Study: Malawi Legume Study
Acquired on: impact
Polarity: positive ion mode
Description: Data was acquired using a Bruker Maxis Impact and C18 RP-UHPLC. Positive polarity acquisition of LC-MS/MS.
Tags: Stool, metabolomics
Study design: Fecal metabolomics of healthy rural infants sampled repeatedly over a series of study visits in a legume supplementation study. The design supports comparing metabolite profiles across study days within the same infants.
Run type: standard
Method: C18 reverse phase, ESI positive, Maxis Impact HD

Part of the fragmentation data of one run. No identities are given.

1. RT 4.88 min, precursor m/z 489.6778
- 184.112|10
- 212.105|9
- 268.095|52
- 269.098|13
- 286.103|5
- 298.073|7
- 314.085|12
- 316.084|20
- 319.097|5
- 328.101|30
- 329.099|4
- 333.110|19
- 334.095|31
- 335.099|7
- 342.115|66
- 343.116|7
- 388.103|8
- 487.059|3
- 487.555|3
- 489.679|100

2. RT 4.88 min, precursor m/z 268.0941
- 156.078|2
- 167.068|1
- 184.109|33
- 185.117|3
- 196.112|1
- 212.105|19
- 213.108|3
- 268.095|100

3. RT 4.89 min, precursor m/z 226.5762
- 103.006|6
- 111.044|7
- 113.960|7
- 157.106|7
- 160.993|7
- 170.976|9
- 178.988|6
- 181.038|7
- 181.954|7
- 190.046|24
- 193.125|7
- 199.051|7
- 204.002|8
- 204.063|7
- 212.108|27
- 213.060|7
- 215.028|12
- 215.069|100
- 216.101|10
- 221.145|6
- 224.069|11
- 225.072|7

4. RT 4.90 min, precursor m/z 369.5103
- 83.048|31
- 161.012|31
- 172.052|36
- 222.960|41
- 230.952|30
- 243.934|54
- 269.928|31
- 288.993|31
- 290.927|30
- 296.931|28
- 297.972|33
- 308.997|32
- 313.934|34
- 327.959|29
- 328.711|30
- 328.757|38
- 339.002|38
- 348.015|36
- 349.001|100
- 351.954|32
- 358.007|28
- 360.011|77

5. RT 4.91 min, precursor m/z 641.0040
- 233.185|43
- 306.858|35
- 336.114|33
- 337.126|46
- 342.115|51
- 355.154|36
- 377.929|27
- 388.002|28
- 391.111|39
- 458.493|29
- 472.386|34
- 476.014|35
- 493.803|27
- 539.218|38
- 539.868|28
- 571.039|31
- 582.021|46
- 596.574|42
- 602.025|100
- 618.021|40
- 619.002|30
- 621.621|28

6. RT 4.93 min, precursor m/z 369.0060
- 160.969|64
- 178.048|66
- 202.957|60
- 233.973|100
- 243.122|58
- 247.091|58
- 247.933|74
- 264.941|66
- 265.972|66
- 285.921|92
- 288.944|66
- 296.941|90
- 297.980|76
- 306.992|66
- 307.731|60
- 313.938|90
- 324.997|66
- 329.090|66
- 340.992|70
- 348.713|74
- 355.952|86
- 360.008|92

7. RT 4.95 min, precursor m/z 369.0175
- 175.129|23
- 229.934|42
- 245.931|26
- 247.927|54
- 254.928|27
- 276.012|23
- 282.981|25
- 287.904|26
- 289.168|31
- 297.987|24
- 307.993|24
- 328.986|25
- 331.946|28
- 334.885|25
- 335.177|33
- 338.697|31
- 339.002|68
- 348.003|38
- 348.041|24
- 357.717|24
- 358.010|100
- 360.012|68

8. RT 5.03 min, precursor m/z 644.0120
- 253.080|3
- 319.009|4
- 335.033|5
- 376.714|5
- 425.165|4
- 443.104|4
- 462.905|4
- 466.262|4
- 494.002|4
- 494.543|4
- 502.145|4
- 527.006|3
- 563.332|5
- 567.992|4
- 581.115|3
- 594.723|4
- 602.013|11
- 622.044|4
- 637.977|4
- 640.998|18
- 641.506|4
- 644.011|100

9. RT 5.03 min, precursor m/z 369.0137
- 204.947|33
- 229.922|33
- 237.097|26
- 247.934|100
- 265.947|41
- 269.934|44
- 269.966|27
- 272.907|28
- 274.931|29
- 296.935|27
- 297.979|26
- 327.959|28
- 328.987|26
- 329.968|27
- 339.841|29
- 345.972|29
- 348.734|36
- 349.000|46
- 355.960|39
- 357.973|31
- 358.007|48
- 360.011|73

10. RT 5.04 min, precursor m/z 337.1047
- 137.060|4
- 151.094|5
- 168.903|5
- 205.020|6
- 211.113|4
- 212.979|7
- 244.946|4
- 257.220|4
- 268.953|7
- 268.981|5
- 274.952|4
- 283.898|8
- 285.005|5
- 308.092|15
- 310.881|5
- 311.165|4
- 319.133|5
- 321.318|7
- 330.916|9
- 335.118|4
- 335.221|10
- 337.102|100

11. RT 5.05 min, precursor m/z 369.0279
- 123.115|35
- 123.972|30
- 133.101|32
- 165.000|31
- 247.932|31
- 251.972|35
- 257.953|31
- 271.933|49
- 285.942|35
- 289.984|33
- 290.929|33
- 297.983|37
- 308.991|37
- 330.741|34
- 338.904|34
- 343.934|34
- 349.003|70
- 353.955|38
- 357.401|36
- 358.004|100
- 358.683|31
- 360.024|36

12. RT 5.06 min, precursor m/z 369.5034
- 80.061|24
- 168.000|44
- 213.083|27
- 233.779|31
- 247.932|100
- 256.979|26
- 268.982|24
- 289.940|25
- 298.984|24
- 307.990|43
- 314.934|24
- 328.000|52
- 330.952|32
- 331.949|23
- 333.085|23
- 337.997|23
- 340.000|34
- 347.997|23
- 348.710|34
- 349.004|76
- 351.005|32
- 359.010|24

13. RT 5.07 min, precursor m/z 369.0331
- 89.064|33
- 136.010|23
- 171.950|29
- 205.044|27
- 247.929|100
- 265.933|28
- 269.203|35
- 291.704|31
- 323.185|31
- 329.177|26
- 336.051|24
- 338.012|23
- 339.989|24
- 348.007|73
- 348.711|25
- 349.013|88
- 355.960|26
- 356.020|24
- 358.022|45
- 360.007|54
- 367.018|24
- 369.028|64

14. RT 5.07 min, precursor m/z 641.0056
- 140.069|28
- 231.908|41
- 234.920|26
- 313.010|26
- 341.323|28
- 343.134|30
- 349.967|28
- 395.062|36
- 414.889|28
- 442.915|24
- 457.965|28
- 512.877|24
- 536.884|24
- 561.844|24
- 596.993|26
- 602.027|59
- 605.629|31
- 617.013|33
- 625.280|26
- 634.346|39
- 636.044|37
- 641.005|100

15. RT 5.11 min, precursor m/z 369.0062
- 116.001|38
- 150.103|54
- 156.994|91
- 163.012|58
- 170.941|51
- 172.918|51
- 210.918|46
- 246.966|38
- 247.933|51
- 285.130|40
- 286.973|40
- 287.949|49
- 288.984|51
- 304.927|49
- 308.669|51
- 313.040|42
- 338.698|54
- 339.007|42
- 342.057|69
- 349.001|100
- 357.236|43
- 360.254|40

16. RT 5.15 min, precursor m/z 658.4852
- 117.091|100
- 134.089|7
- 135.097|14
- 171.037|7
- 175.131|60
- 176.130|9
- 231.158|12
- 233.173|27
- 234.173|10
- 291.196|7
- 331.181|7
- 353.035|8
- 386.953|8
- 449.169|7
- 466.322|6
- 534.252|6
- 549.961|8
- 577.498|7
- 592.434|7
- 622.032|11
- 639.014|7
- 644.571|7

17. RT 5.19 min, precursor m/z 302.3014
- 80.954|5
- 83.088|6
- 89.059|4
- 106.087|6
- 128.063|6
- 145.001|7
- 149.015|7
- 152.041|5
- 164.098|5
- 182.930|5
- 185.045|7
- 193.041|9
- 219.111|5
- 219.178|4
- 222.939|5
- 233.069|4
- 235.926|4
- 246.914|5
- 247.967|8
- 266.291|11
- 283.154|5
- 302.302|100

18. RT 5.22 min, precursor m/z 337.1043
- 137.967|2
- 140.070|2
- 151.049|3
- 218.090|2
- 241.177|2
- 243.010|2
- 245.100|3
- 246.902|3
- 252.937|3
- 280.929|2
- 288.990|2
- 294.046|3
- 299.286|2
- 310.951|2
- 311.235|2
- 315.809|2
- 317.215|2
- 320.998|3
- 331.206|3
- 335.152|3
- 335.184|6
- 337.102|100

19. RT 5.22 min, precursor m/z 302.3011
- 95.083|6
- 106.090|10
- 115.056|9
- 170.995|7
- 220.035|9
- 238.884|12
- 242.121|15
- 248.933|9
- 259.014|7
- 259.125|9
- 282.180|5
- 284.292|6
- 295.163|8
- 295.354|11
- 300.182|7
- 302.304|100

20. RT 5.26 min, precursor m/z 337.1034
- 107.084|1
- 151.094|2
- 158.995|1
- 179.001|1
- 181.085|1
- 183.118|1
- 209.026|1
- 212.966|2
- 219.055|1
- 229.015|1
- 242.137|1
- 256.881|1
- 288.917|1
- 297.077|2
- 297.298|1
- 313.149|1
- 321.103|1
- 329.165|1
- 331.209|2
- 334.009|2
- 335.237|2
- 337.101|100

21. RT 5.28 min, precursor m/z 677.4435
- 113.040|10
- 172.942|11
- 200.986|10
- 230.134|10
- 243.017|10
- 278.183|11
- 322.934|10
- 331.185|9
- 337.104|8
- 352.933|8
- 362.873|16
- 417.236|8
- 420.983|9
- 436.966|8
- 537.492|8
- 602.986|9
- 608.076|8
- 625.445|9
- 638.537|11
- 653.660|8
- 674.517|8
- 677.447|100

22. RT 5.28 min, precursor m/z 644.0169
- 205.004|5
- 227.991|5
- 237.020|5
- 237.122|6
- 256.855|5
- 273.068|6
- 279.070|4
- 312.939|6
- 318.035|6
- 322.202|5
- 402.039|5
- 415.254|5
- 447.421|6
- 538.322|5
- 569.495|5
- 577.113|6
- 602.010|10
- 604.022|5
- 609.998|6
- 641.008|16
- 641.458|5
- 644.011|100

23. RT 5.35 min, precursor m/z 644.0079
- 136.918|8
- 155.014|7
- 194.072|6
- 198.154|6
- 221.936|7
- 276.985|8
- 317.069|18
- 321.112|8
- 331.950|7
- 431.230|10
- 484.899|12
- 485.122|8
- 492.597|6
- 527.025|7
- 535.835|10
- 580.009|8
- 582.908|7
- 591.581|6
- 602.025|7
- 641.025|13
- 641.500|8
- 644.012|100

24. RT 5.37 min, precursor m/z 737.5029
- 81.073|8
- 136.989|9
- 154.933|8
- 304.898|8
- 428.985|8
- 520.602|9
- 530.933|9
- 590.952|9
- 622.040|12
- 627.292|12
- 634.983|13
- 636.975|10
- 666.806|8
- 675.656|8
- 679.025|9
- 695.058|9
- 700.058|9
- 707.071|9
- 717.214|8
- 734.563|11
- 735.594|10
- 737.502|100

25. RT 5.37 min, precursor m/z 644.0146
- 114.056|6
- 204.973|5
- 268.941|5
- 270.916|6
- 317.066|7
- 329.288|4
- 331.220|5
- 344.857|5
- 370.921|5
- 374.986|6
- 422.948|5
- 433.121|5
- 505.832|6
- 582.413|7
- 588.039|7
- 597.016|5
- 602.014|9
- 602.073|4
- 603.031|6
- 604.320|5
- 640.992|10
- 644.010|100

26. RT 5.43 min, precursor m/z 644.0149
- 207.001|6
- 258.922|5
- 268.000|5
- 315.008|6
- 357.077|6
- 366.138|5
- 445.713|5
- 455.985|5
- 478.015|7
- 482.118|5
- 495.100|5
- 554.781|6
- 562.185|5
- 568.003|5
- 573.096|6
- 593.022|5
- 602.027|15
- 617.771|6
- 625.062|6
- 626.077|6
- 637.982|11
- 644.013|100

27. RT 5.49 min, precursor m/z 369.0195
- 107.954|45
- 124.043|31
- 124.086|30
- 129.047|30
- 247.931|100
- 257.951|28
- 271.934|41
- 275.939|28
- 296.938|30
- 307.993|28
- 328.006|73
- 332.405|33
- 333.967|30
- 341.020|31
- 348.001|36
- 348.677|32
- 348.995|52
- 355.954|40
- 358.001|98
- 359.014|30
- 359.963|34
- 366.275|28

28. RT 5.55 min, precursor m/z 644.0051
- 101.061|7
- 219.145|5
- 231.055|5
- 265.945|4
- 295.229|8
- 333.189|5
- 335.184|6
- 337.202|5
- 385.134|6
- 432.198|5
- 532.846|6
- 576.782|7
- 583.130|5
- 593.278|5
- 602.021|5
- 603.018|5
- 605.482|5
- 626.984|6
- 637.959|5
- 640.703|6
- 641.001|19
- 644.008|100

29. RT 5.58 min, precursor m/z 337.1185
- 87.044|67
- 157.959|72
- 181.159|44
- 188.908|100
- 194.962|61
- 203.048|83
- 212.190|61
- 217.128|47
- 236.922|92
- 248.979|64
- 266.847|92
- 269.107|56
- 278.894|44
- 313.055|72
- 331.218|58
- 332.221|64

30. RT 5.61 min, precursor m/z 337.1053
- 123.120|6
- 197.159|4
- 207.111|6
- 292.908|4
- 312.078|6
- 330.114|6
- 335.118|4
- 337.103|100

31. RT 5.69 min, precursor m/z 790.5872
- 126.025|20
- 151.012|23
- 168.936|21
- 184.071|100
- 303.107|24
- 310.212|22
- 408.297|27
- 415.254|27
- 432.100|19
- 506.214|33
- 527.021|19
- 602.016|31
- 622.729|21
- 627.888|24
- 710.961|19
- 735.402|22
- 737.469|19
- 745.091|23
- 747.264|19
- 761.390|21
- 787.684|23
- 790.582|40

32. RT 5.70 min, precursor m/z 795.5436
- 120.081|2
- 159.943|2
- 177.016|2
- 278.949|2
- 337.105|2
- 441.280|2
- 482.953|2
- 500.458|2
- 521.023|2
- 578.819|2
- 590.500|2
- 622.037|2
- 628.971|2
- 644.291|2
- 670.818|2
- 717.554|2
- 731.012|2
- 733.055|2
- 753.959|2
- 774.613|2
- 777.864|2
- 795.544|100

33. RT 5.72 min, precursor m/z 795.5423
- 107.979|4
- 117.091|6
- 129.101|6
- 170.012|6
- 229.135|5
- 250.046|7
- 284.897|5
- 314.862|9
- 344.083|4
- 363.052|6
- 460.495|4
- 477.112|5
- 538.526|5
- 616.901|5
- 674.976|5
- 681.039|5
- 691.885|5
- 732.028|6
- 745.490|4
- 748.093|5
- 766.095|4
- 795.544|100

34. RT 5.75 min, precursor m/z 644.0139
- 120.081|8
- 136.910|5
- 179.029|8
- 224.999|7
- 232.923|7
- 285.009|5
- 385.057|6
- 487.245|8
- 526.456|5
- 528.802|6
- 558.041|10
- 565.500|5
- 571.072|5
- 597.980|5
- 600.553|5
- 602.015|11
- 609.561|9
- 617.216|5
- 617.954|5
- 640.996|21
- 641.529|6
- 644.015|100

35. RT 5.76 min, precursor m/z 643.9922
- 83.052|67
- 115.050|55
- 172.945|71
- 174.881|55
- 213.152|61
- 234.886|57
- 267.112|47
- 317.057|100
- 423.031|57
- 494.462|61
- 533.044|51
- 583.141|53
- 587.087|63
- 591.566|57
- 597.964|67
- 598.591|47
- 600.497|53
- 602.034|49
- 618.993|49
- 619.998|51
- 641.354|65
- 641.514|63

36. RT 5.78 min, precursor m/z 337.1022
- 129.070|7
- 134.068|6
- 137.053|7
- 164.045|9
- 166.064|8
- 174.877|6
- 178.980|8
- 205.092|6
- 241.067|4
- 241.907|6
- 262.975|7
- 263.914|10
- 264.993|6
- 272.041|6
- 288.930|5
- 315.009|5
- 315.128|7
- 331.220|4
- 337.099|100

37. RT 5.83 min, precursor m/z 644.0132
- 183.066|5
- 246.912|4
- 276.900|4
- 286.018|3
- 294.953|4
- 299.017|4
- 300.983|4
- 310.988|3
- 335.261|4
- 339.217|4
- 342.908|3
- 374.853|6
- 380.842|3
- 476.084|3
- 485.059|8
- 521.103|4
- 539.972|7
- 598.475|5
- 611.480|5
- 613.748|5
- 640.997|11
- 644.013|100

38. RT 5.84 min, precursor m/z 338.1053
- 109.101|30
- 115.084|14
- 122.033|14
- 147.010|12
- 215.017|16
- 230.108|13
- 238.849|14
- 243.900|16
- 251.011|16
- 321.254|14
- 327.148|25
- 336.075|19
- 336.112|49
- 336.319|20
- 338.104|100

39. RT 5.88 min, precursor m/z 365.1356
- 125.059|7
- 155.006|8
- 185.001|9
- 205.097|10
- 225.100|8
- 236.996|6
- 252.974|6
- 256.958|6
- 260.988|9
- 277.209|7
- 297.060|8
- 304.998|7
- 309.028|10
- 321.910|7
- 334.048|11
- 341.032|7
- 341.156|6
- 343.176|9
- 353.117|7
- 359.243|6
- 363.251|5
- 365.135|100

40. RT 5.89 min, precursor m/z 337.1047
- 82.941|4
- 143.018|4
- 151.073|5
- 165.094|5
- 175.071|5
- 187.101|5
- 197.021|6
- 218.042|6
- 224.998|4
- 237.158|5
- 263.141|4
- 275.204|4
- 306.328|4
- 314.198|6
- 319.292|5
- 320.259|5
- 331.212|6
- 335.138|3
- 335.255|6
- 337.100|100

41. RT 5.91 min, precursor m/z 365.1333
- 99.117|10
- 111.118|11
- 118.023|4
- 149.021|8
- 184.070|4
- 203.179|4
- 243.104|6
- 253.942|4
- 263.773|7
- 279.140|5
- 291.981|4
- 305.195|5
- 316.934|5
- 322.878|4
- 329.166|4
- 329.892|4
- 331.168|6
- 335.169|4
- 342.366|5
- 361.047|5
- 363.219|4
- 365.134|100

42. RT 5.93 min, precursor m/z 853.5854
- 86.098|4
- 101.070|4
- 190.909|3
- 236.036|4
- 280.261|4
- 283.023|5
- 284.169|5
- 303.896|5
- 308.989|5
- 453.031|4
- 459.157|4
- 496.956|4
- 529.894|4
- 592.979|4
- 600.390|4
- 622.039|5
- 808.070|7
- 810.224|4
- 811.129|6
- 833.965|4
- 850.036|5
- 853.592|100

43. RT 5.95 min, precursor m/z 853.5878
- 120.080|3
- 138.055|2
- 237.027|3
- 250.901|3
- 266.909|2
- 295.129|3
- 313.204|3
- 326.945|3
- 350.082|3
- 405.125|4
- 411.383|3
- 460.748|3
- 501.992|3
- 503.312|3
- 578.862|2
- 619.901|3
- 748.506|3
- 761.241|2
- 837.081|3
- 851.850|3
- 852.049|3
- 853.586|100

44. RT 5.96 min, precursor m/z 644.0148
- 90.977|6
- 136.920|6
- 159.109|5
- 199.077|6
- 242.282|5
- 247.170|6
- 254.906|7
- 294.912|6
- 315.825|7
- 317.056|8
- 326.274|6
- 343.041|6
- 376.846|6
- 399.259|17
- 461.199|8
- 511.042|5
- 521.518|7
- 599.512|6
- 620.999|5
- 629.329|6
- 640.995|9
- 644.010|100

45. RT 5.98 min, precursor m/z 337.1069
- 84.049|2
- 121.057|4
- 127.038|4
- 191.090|5
- 204.934|2
- 221.115|3
- 223.003|6
- 240.851|3
- 258.926|3
- 273.192|4
- 276.932|3
- 292.971|3
- 307.135|4
- 312.895|5
- 313.208|5
- 319.243|4
- 329.958|4
- 331.212|3
- 334.806|5
- 335.226|2
- 337.103|100

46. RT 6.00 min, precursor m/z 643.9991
- 120.978|58
- 199.077|81
- 255.121|81
- 274.089|64
- 282.039|78
- 291.026|67
- 373.277|89
- 395.004|75
- 403.989|69
- 450.146|72
- 505.267|81
- 555.686|64
- 569.458|78
- 591.529|72
- 593.669|100
- 601.065|64
- 603.037|64
- 603.259|67
- 609.597|78
- 612.544|61
- 640.898|61
- 641.009|75

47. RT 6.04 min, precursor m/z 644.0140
- 209.102|10
- 258.948|7
- 284.881|7
- 285.953|7
- 306.962|7
- 336.983|7
- 339.006|10
- 370.173|6
- 377.448|8
- 379.003|9
- 443.224|7
- 444.509|8
- 469.945|6
- 547.217|11
- 581.998|7
- 582.173|7
- 590.317|7
- 597.248|9
- 602.141|8
- 631.806|9
- 641.005|14
- 644.007|100

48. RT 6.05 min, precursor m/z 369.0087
- 147.063|72
- 151.950|70
- 180.136|74
- 181.023|100
- 185.166|64
- 212.919|96
- 247.930|85
- 269.964|68
- 271.953|64
- 282.981|68
- 287.950|85
- 293.996|74
- 297.983|68
- 339.213|98
- 348.000|89
- 348.988|68
- 354.337|77
- 360.011|94
- 360.232|72
- 364.976|68
- 366.795|66
- 367.224|85

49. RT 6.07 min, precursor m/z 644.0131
- 121.038|12
- 123.108|8
- 152.966|7
- 157.000|7
- 164.994|8
- 242.922|7
- 318.061|8
- 357.173|7
- 413.861|10
- 436.878|7
- 437.856|8
- 456.958|8
- 461.438|13
- 462.565|8
- 495.003|9
- 538.085|11
- 607.198|8
- 614.698|7
- 615.605|10
- 636.280|8
- 640.993|8
- 644.013|100

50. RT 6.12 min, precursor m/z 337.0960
- 101.071|49
- 117.066|54
- 154.202|92
- 211.920|59
- 220.022|57
- 233.021|59
- 236.967|49
- 252.018|57
- 278.045|100
- 296.130|68
- 305.081|49
- 313.125|54
- 326.760|49
- 333.224|46
- 335.154|59

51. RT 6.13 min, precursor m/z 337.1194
- 83.087|70
- 95.021|58
- 102.047|91
- 134.999|55
- 158.029|61
- 185.098|82
- 198.958|73
- 223.101|64
- 253.165|100
- 279.031|88
- 285.091|55
- 305.044|61
- 313.209|58
- 313.959|64
- 329.185|70
- 330.032|58
- 335.122|85
- 335.255|55

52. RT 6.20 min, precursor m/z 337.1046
- 139.090|4
- 151.011|10
- 174.021|8
- 181.058|12
- 181.231|5
- 194.977|8
- 217.076|6
- 232.975|6
- 242.979|8
- 264.961|7
- 288.989|6
- 296.190|5
- 308.083|5
- 313.206|5
- 321.219|7
- 327.206|5
- 330.919|4
- 331.218|7
- 334.847|4
- 335.224|4
- 337.103|100

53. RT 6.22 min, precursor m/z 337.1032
- 80.951|5
- 168.034|6
- 201.033|7
- 260.045|6
- 274.057|7
- 287.100|8
- 292.117|5
- 309.026|6
- 331.214|6
- 337.103|100

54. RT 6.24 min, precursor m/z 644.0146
- 198.104|7
- 201.031|6
- 215.024|7
- 216.956|7
- 220.064|7
- 317.051|10
- 370.951|5
- 376.175|7
- 380.270|9
- 393.973|7
- 443.185|6
- 473.882|5
- 479.153|5
- 483.730|8
- 491.893|7
- 504.993|5
- 572.207|8
- 608.992|8
- 625.466|10
- 640.928|5
- 641.393|6
- 644.015|100

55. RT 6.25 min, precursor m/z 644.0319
- 103.051|62
- 141.073|51
- 206.125|92
- 226.952|59
- 232.910|76
- 307.270|92
- 332.936|59
- 381.781|65
- 393.021|49
- 412.934|89
- 503.226|100
- 529.953|65
- 533.769|43
- 537.012|43
- 562.014|43
- 587.253|59
- 596.915|54
- 605.695|46
- 638.036|76
- 640.416|49
- 642.311|49

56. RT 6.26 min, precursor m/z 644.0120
- 160.996|6
- 183.017|7
- 224.956|5
- 242.286|6
- 245.931|4
- 319.224|7
- 333.018|5
- 433.183|7
- 434.970|6
- 435.495|5
- 445.193|4
- 460.468|4
- 474.963|8
- 529.124|4
- 590.411|6
- 607.402|7
- 607.951|5
- 632.945|10
- 641.003|9
- 641.067|7
- 641.352|5
- 644.013|100

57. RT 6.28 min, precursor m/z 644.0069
- 117.999|8
- 144.991|5
- 222.053|5
- 223.005|5
- 262.925|6
- 369.180|6
- 441.214|6
- 479.196|7
- 515.222|7
- 538.108|7
- 558.004|5
- 563.329|7
- 570.991|6
- 582.023|6
- 588.368|6
- 602.497|7
- 604.870|6
- 612.007|6
- 613.399|6
- 626.509|6
- 640.992|13
- 644.013|100

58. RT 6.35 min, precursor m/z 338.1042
- 150.983|50
- 183.944|34
- 194.904|52
- 268.934|34
- 269.908|31
- 270.847|47
- 276.869|34
- 283.233|34
- 298.247|33
- 302.173|43
- 306.888|64
- 310.954|47
- 321.314|34
- 336.135|100

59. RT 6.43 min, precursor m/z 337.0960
- 224.035|71
- 244.055|50
- 254.119|59
- 268.895|65
- 277.847|65
- 284.976|68
- 289.093|85
- 301.873|65
- 330.686|100

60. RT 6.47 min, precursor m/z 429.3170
- 95.084|8
- 98.044|6
- 181.928|5
- 192.958|7
- 203.173|5
- 291.205|9
- 309.278|7
- 311.837|5
- 315.164|7
- 343.076|6
- 345.229|6
- 378.979|5
- 386.737|9
- 387.189|5
- 388.001|8
- 405.132|7
- 406.911|9
- 409.814|5
- 410.941|5
- 414.226|5
- 427.285|6
- 429.321|100
